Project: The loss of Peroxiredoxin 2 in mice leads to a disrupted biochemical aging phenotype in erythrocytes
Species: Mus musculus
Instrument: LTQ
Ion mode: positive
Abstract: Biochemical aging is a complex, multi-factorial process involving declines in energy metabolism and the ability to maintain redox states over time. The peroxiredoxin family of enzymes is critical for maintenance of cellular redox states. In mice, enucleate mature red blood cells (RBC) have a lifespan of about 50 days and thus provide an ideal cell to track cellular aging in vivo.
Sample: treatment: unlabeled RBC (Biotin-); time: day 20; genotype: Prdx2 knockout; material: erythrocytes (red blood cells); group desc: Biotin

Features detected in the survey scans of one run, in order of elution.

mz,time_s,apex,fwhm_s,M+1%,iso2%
462.1,194,1.5e4,3,35,-
464.2,194,1.3e4,2,33,-
525.4,194,7.8e3,3,-,-
548.2,195,6.8e3,3,-,-
361.2,195,4.1e4,2,26,-
394.4,195,2.3e4,3,-,-
349.1,195,1.3e4,2,-,-
441.2,195,1.3e4,3,-,-
296.2,196,1.7e4,3,-,-
295.1,196,1.2e4,10,-,-
378.1,196,7.6e3,3,-,-
369.3,196,7.3e3,12,-,-
517.2,196,1.5e4,2,32,-
223.1,198,2.6e4,48,-,-
119.1,198,1.8e4,35,-,-
485.1,198,1.2e4,2,20,-
326.3,198,7.9e3,8,-,-
560.2,199,1.1e4,2,-,-
253.1,199,8.7e3,22,-,-
390.4,199,6.8e3,6,-,-
171.1,199,3.7e4,48,-,-
564.3,200,4.4e4,2,40,13
129.1,200,4.1e4,35,-,-
233.4,200,3.5e4,8,-,-
426.1,200,8.6e3,4,-,-
387.8,200,7.8e3,6,-,-
578.3,201,2.3e4,2,16,-
411.9,201,1.5e4,6,-,-
504.2,201,9.7e3,2,26,-
409.7,201,6.9e3,5,-,-
118.2,202,1.6e4,35,-,-
494.0,202,8.2e3,2,-,-
148.3,203,2.6e4,22,-,-
209.1,203,2.5e4,34,-,-
216.2,203,2.1e4,21,-,-
276.0,203,1.3e4,3,-,-
107.2,203,1.3e4,47,-,-
389.2,203,7.0e3,2,-,-
165.0,204,3.6e4,47,-,-
278.2,204,2.0e4,9,-,-
211.0,204,3.0e4,4,-,-
341.3,204,1.1e4,3,-,-
420.1,204,9.0e3,9,-,-
100.2,205,3.9e4,48,-,-
394.4,205,3.2e4,8,-,-
410.4,205,9.4e3,8,-,-
238.1,205,9.0e3,15,-,-
114.2,205,4.2e4,48,-,-
175.0,205,3.4e4,35,-,-
105.1,205,1.5e4,48,-,-
192.0,206,3.5e4,3,-,-
608.3,206,3.4e4,3,34,-
160.2,206,1.7e4,22,-,-
146.1,206,3.8e4,3,-,-
622.3,206,1.9e4,2,-,-
322.5,206,9.2e3,2,-,-
378.1,206,8.4e3,2,-,-
384.3,206,7.3e3,8,-,-
174.1,206,3.9e4,34,-,-
190.1,206,2.2e4,22,-,-
410.1,206,7.5e3,4,-,-
379.2,206,6.7e3,2,-,-
116.2,207,1.4e4,48,-,-
157.1,207,2.8e4,22,-,-
411.3,207,1.8e4,16,-,-
208.1,208,2.5e4,21,-,-
158.2,208,2.0e4,21,-,-
272.1,208,1.3e4,6,-,-
273.1,208,1.1e4,19,-,-
250.1,208,8.9e3,7,-,-
408.4,208,7.9e3,10,-,-
176.0,208,3.4e4,9,-,-
128.2,208,1.8e4,5,-,-
159.1,209,2.6e4,36,-,-
337.0,209,8.7e3,2,-,-
464.0,210,4.7e4,3,29,-
410.9,210,1.6e4,4,-,-
470.0,210,8.0e3,2,35,-
385.3,210,7.5e3,5,-,-
652.3,210,2.7e4,2,43,-
335.2,210,2.1e4,3,-,-
441.1,210,1.7e4,2,30,-
370.2,210,8.7e3,2,-,-
275.1,210,7.1e3,2,-,-
343.1,210,6.8e3,12,-,-
337.6,210,6.7e3,4,-,-
177.0,211,2.9e4,35,-,-
141.2,211,1.8e4,7,-,-
131.2,211,1.6e4,47,-,-
666.3,211,7.5e3,2,-,-
178.1,211,2.7e4,22,-,-
389.2,211,1.3e4,5,-,-
342.1,211,1.2e4,2,-,-
390.3,211,8.4e3,5,-,-
393.1,211,7.2e3,10,-,-
303.1,211,7.0e3,16,-,-
311.9,212,3.1e4,2,-,-
267.1,212,2.0e4,2,-,-
334.9,212,1.2e4,4,-,-
286.1,212,1.1e4,14,-,-
306.2,212,1.0e4,7,-,-
448.8,213,4.2e4,3,-,-
449.7,213,2.6e4,4,-,-
605.9,213,1.3e4,2,-,-
613.0,213,1.2e4,3,-,-
451.8,213,9.5e3,2,-,-
453.9,213,8.4e3,11,-,-
341.1,213,8.4e3,7,-,-
608.9,213,7.2e3,4,-,-
462.2,213,7.2e3,1,-,-
315.1,213,5.6e4,3,31,-
424.2,213,5.3e4,3,-,-
241.0,213,4.9e4,2,-,-
426.1,213,4.3e4,3,-,-
449.3,213,3.9e4,3,-,-
220.1,213,3.2e4,3,-,-
418.3,213,3.1e4,2,-,-
399.2,213,2.3e4,4,44,-
582.1,213,2.2e4,2,-,-
429.2,213,2.2e4,4,-,-
430.1,213,1.9e4,4,-,-
326.2,213,1.6e4,4,-,-
265.1,213,1.6e4,6,-,-
602.9,213,1.4e4,3,-,-
282.1,213,1.4e4,4,-,-
457.1,213,1.2e4,4,33,-
452.8,213,1.0e4,2,-,-
620.7,213,1.0e4,3,-,-
476.0,213,9.7e3,2,-,-
460.2,213,9.3e3,3,-,-
759.7,213,8.7e3,2,-,-
345.1,213,8.2e3,9,-,-
624.8,213,7.8e3,2,-,-
99.4,213,7.7e3,2,-,-
472.8,213,7.0e3,2,-,-
580.1,213,6.5e4,2,40,-
594.9,213,5.6e4,2,-,-
596.0,213,5.5e4,2,-,-
417.2,213,5.4e4,3,-,-
219.1,213,5.0e4,3,-,-
415.2,213,4.8e4,2,-,-
314.9,213,4.5e4,3,-,-
598.0,213,3.9e4,2,60,15
594.0,213,3.9e4,2,-,-
419.2,213,3.0e4,3,-,-
428.2,213,2.8e4,2,-,-
416.1,213,2.7e4,3,-,-
375.2,213,2.7e4,2,-,-
232.9,213,2.3e4,2,-,-
407.4,213,2.2e4,3,-,-
309.9,213,1.9e4,4,-,-
564.0,213,1.9e4,4,-,-
562.6,213,1.9e4,3,-,-
413.0,213,1.7e4,4,-,-
602.4,213,1.6e4,3,-,-
758.1,213,1.5e4,3,-,-
466.1,213,1.5e4,5,-,-
338.1,213,1.4e4,4,-,-
605.1,213,1.3e4,2,-,-
601.2,213,9.9e3,4,-,-
614.9,213,9.4e3,2,-,-
321.1,213,8.9e3,10,-,-
837.2,213,8.2e3,3,-,-
436.1,213,8.2e3,4,-,-
339.2,213,8.0e3,4,-,-
263.1,213,8.0e3,5,-,-
458.8,213,7.8e3,4,-,-
461.3,213,7.7e3,3,-,-
646.3,213,7.1e3,2,-,-
445.0,214,6.9e4,3,-,-
597.1,214,4.8e4,2,-,-
427.1,214,4.2e4,2,-,-
137.2,214,3.8e4,6,-,-
430.6,214,3.2e4,4,-,-
443.8,214,3.0e4,2,-,-
610.5,214,2.8e4,3,-,-
611.7,214,2.4e4,3,-,-
314.1,214,2.2e4,2,-,-
603.9,214,1.7e4,2,-,-
432.2,214,1.6e4,4,-,-
592.8,214,1.6e4,2,-,-
277.0,214,1.4e4,2,-,-
340.1,214,1.3e4,3,-,-
459.8,214,1.2e4,3,-,-
600.9,214,1.2e4,3,-,-
412.3,214,1.0e4,4,-,-
563.1,214,9.6e3,3,-,-
436.9,214,9.1e3,5,-,-
433.1,214,8.1e3,5,-,-
533.0,214,7.2e3,3,-,-
425.1,214,6.0e4,3,-,-
381.9,214,5.2e4,2,-,-
610.9,214,3.6e4,2,-,-
414.3,214,3.6e4,2,-,-
422.3,214,2.0e4,1,-,-
308.1,214,1.8e4,5,-,-
293.1,214,1.8e4,7,-,-
337.1,214,1.6e4,2,-,-
609.7,214,1.3e4,3,-,-
456.2,214,1.3e4,3,-,-
406.4,214,1.0e4,3,-,-
421.1,214,9.8e3,4,-,-
567.8,214,7.1e3,3,-,-
616.9,214,7.1e3,4,-,-
486.2,214,6.9e3,3,-,-
699.3,214,6.9e3,4,-,-
134.2,215,5.4e4,4,-,-
296.9,215,2.8e4,3,-,-
289.0,215,2.6e4,4,-,-
578.2,215,2.5e4,4,-,-
235.1,215,1.8e4,39,-,-
296.3,215,1.5e4,5,-,-
349.1,215,1.2e4,4,-,-
307.1,215,1.1e4,11,-,-
520.0,215,9.9e3,3,-,-
398.1,215,8.6e3,4,-,-
357.2,215,3.5e4,2,-,-
298.0,215,2.7e4,5,-,-
696.3,215,2.0e4,2,-,-
310.7,215,1.5e4,3,-,-
291.1,215,1.4e4,6,-,-
332.8,215,8.9e3,5,-,-
334.0,215,8.6e3,6,-,-
364.1,215,1.7e4,5,-,-
146.2,215,1.5e4,47,-,-
311.1,215,1.4e4,10,-,-
232.2,216,1.6e4,3,-,-
441.2,216,1.2e4,4,-,-
364.9,216,7.3e3,3,-,-
262.1,217,1.4e4,4,-,-
438.1,217,7.0e3,2,-,-
329.3,217,2.3e4,10,-,-
343.1,217,1.1e4,5,-,-
344.1,217,1.0e4,7,-,-
337.6,217,8.0e3,4,-,-
355.2,217,7.6e3,3,-,-
469.1,217,6.8e3,3,-,-
347.2,217,6.8e3,3,-,-
100.2,218,3.4e4,92,-,-
394.4,218,2.9e4,8,-,-
478.0,218,8.6e3,3,-,-
336.3,218,1.1e4,6,-,-
520.2,218,7.4e3,3,-,-
189.2,218,3.4e4,3,-,-
264.1,218,1.1e4,11,-,-
379.3,219,5.3e4,2,-,-
263.1,219,1.2e4,3,-,-
370.4,219,1.1e4,3,-,-
386.3,219,1.7e4,2,-,-
409.9,219,1.2e4,3,-,-
486.2,219,1.1e4,2,27,-
463.3,219,1.1e4,2,-,-
292.1,219,9.4e3,6,-,-
377.4,219,8.8e3,4,-,-
259.0,219,8.4e3,3,-,-
381.7,219,7.1e3,3,-,-
388.8,219,6.7e3,3,-,-
387.8,220,8.3e3,3,-,-
170.1,220,2.6e4,71,-,-
411.3,221,1.7e4,18,-,-
318.1,221,1.5e4,3,-,-
408.6,221,9.5e3,3,-,-
478.1,221,8.5e3,3,50,-
140.2,221,8.4e3,5,-,-
485.0,221,1.0e4,4,-,-
608.3,221,8.9e3,2,-,-
344.5,221,6.9e3,3,-,-
333.1,221,7.6e3,4,-,-
411.0,222,1.7e4,4,-,-
359.6,222,7.9e3,3,-,-
319.1,222,3.3e4,2,27,-
401.3,223,4.7e4,2,-,-
176.1,223,3.5e4,16,-,-
409.0,223,1.0e4,10,-,-
784.3,223,7.5e3,3,-,-
403.9,223,7.1e3,2,-,-
413.3,224,1.0e4,7,-,-
375.2,224,7.3e3,3,-,-
162.1,224,1.7e4,66,-,-
810.9,224,7.1e3,3,-,-
119.1,224,1.5e4,57,-,-
326.5,225,8.4e3,4,-,-
143.2,225,2.7e4,15,-,-
160.2,225,2.0e4,21,-,-
387.3,225,8.3e3,3,-,-
321.2,226,4.3e4,2,31,-
423.3,226,4.1e4,2,20,-
315.3,226,2.3e4,3,-,-
480.3,226,7.5e3,3,-,-
430.3,227,1.5e4,2,46,-
412.0,227,1.3e4,5,-,-
408.3,227,8.0e3,3,-,-
125.2,227,1.0e4,38,-,-
118.2,227,1.6e4,37,-,-
101.2,228,6.9e4,2,-,-
164.1,228,4.9e4,71,-,-
163.1,228,3.4e4,32,-,-
121.2,228,1.6e4,35,-,-
340.2,228,8.2e3,4,-,-
378.0,228,3.8e4,2,-,-
377.1,228,1.8e4,4,-,-
379.0,228,1.8e4,2,-,-
361.2,228,1.0e4,2,-,-
360.2,228,7.3e3,4,-,-
381.3,228,6.9e3,3,-,-
382.2,228,6.7e3,2,-,-
319.0,229,2.1e4,2,31,-
376.2,229,2.0e4,3,-,-
375.2,229,7.8e3,3,-,-
394.4,229,3.2e4,8,-,-
445.9,229,1.1e4,2,45,-
434.1,230,1.4e4,3,43,29
444.2,230,9.8e3,3,-,-
445.2,230,2.1e4,3,-,-
452.3,230,1.9e4,3,-,-
436.9,230,9.6e3,3,-,-
406.1,231,7.2e3,2,-,-
404.1,231,6.9e3,3,-,-
458.2,231,1.8e4,2,-,-
243.1,231,1.5e4,8,-,-
346.1,231,1.1e4,11,-,-
462.0,231,8.8e3,3,-,-
338.0,232,7.3e3,4,-,-
467.3,233,3.4e4,2,-,-
236.1,233,1.7e4,40,-,-
459.2,233,9.6e3,3,42,-
233.2,233,2.3e4,4,-,-
228.1,233,2.1e4,3,-,-
474.3,233,1.7e4,2,-,-
480.2,233,7.5e3,4,39,-
409.2,233,1.0e4,4,-,-
367.3,233,8.7e3,3,-,-
387.3,233,7.1e3,7,-,-
342.1,233,7.0e3,4,-,-
454.0,234,8.6e3,6,-,-
436.1,234,8.6e3,2,-,-
356.2,234,6.9e3,3,-,-
287.0,235,1.2e4,19,-,-
211.1,235,4.3e4,2,-,-
242.1,235,3.3e4,3,-,-
489.3,235,2.7e4,2,31,17
305.1,235,1.3e4,4,-,-
432.2,235,1.0e4,3,-,-
487.6,235,6.9e3,2,-,-
394.4,236,2.5e4,6,-,-
496.2,236,1.3e4,2,-,-
350.0,236,7.5e3,6,-,-
488.5,236,7.4e3,2,-,-
310.2,236,3.0e4,2,-,-
320.9,237,2.3e4,2,-,-
319.0,237,2.1e4,3,-,-
319.9,237,1.8e4,2,-,-
302.1,237,1.7e4,2,-,-
303.1,237,1.3e4,3,-,-
322.1,237,1.2e4,4,-,-
326.3,237,1.3e4,4,-,-
318.1,237,1.0e4,12,-,-
434.2,238,1.6e4,3,-,-
411.9,238,1.3e4,7,-,-
275.1,238,7.9e3,11,-,-
190.1,238,5.5e4,4,-,-
172.3,238,5.2e4,16,-,-
221.9,238,4.9e4,3,-,-
227.1,238,3.8e4,4,-,-
511.3,238,2.7e4,2,-,-
191.1,238,2.3e4,28,-,-
238.1,238,1.4e4,4,-,-
218.0,238,5.0e4,4,-,-
518.2,238,1.7e4,3,50,-
411.1,238,1.6e4,6,-,-
512.0,238,1.3e4,3,-,-
263.1,239,1.1e4,6,-,-
377.1,239,9.0e3,2,-,-
389.2,239,7.2e3,1,-,-
333.1,240,1.6e4,3,-,-
355.2,240,8.9e3,3,-,-
533.3,240,2.4e4,2,-,-
334.0,240,7.8e3,7,-,-
534.0,241,1.6e4,3,-,-
412.5,241,8.0e3,4,-,-
540.4,241,2.0e4,2,-,-
535.7,241,9.6e3,3,-,-
475.7,241,1.2e4,3,-,-
495.9,242,1.4e4,2,-,-
555.4,243,2.7e4,2,18,-
349.4,243,7.1e3,3,-,-
360.2,243,7.3e3,3,-,-
562.9,243,6.9e3,2,-,-
650.2,244,9.2e3,3,-,-
254.1,244,4.0e4,3,-,-
268.1,244,2.4e4,3,-,-
577.2,244,8.5e3,3,-,-
478.3,245,2.8e4,3,43,-
411.3,245,2.1e4,25,-,-
584.4,245,9.3e3,3,-,-
499.1,245,8.3e3,2,26,-
346.1,245,8.0e3,11,-,-
332.1,246,2.5e4,4,-,-
304.2,246,9.9e3,5,-,-
356.1,246,3.6e4,2,37,23
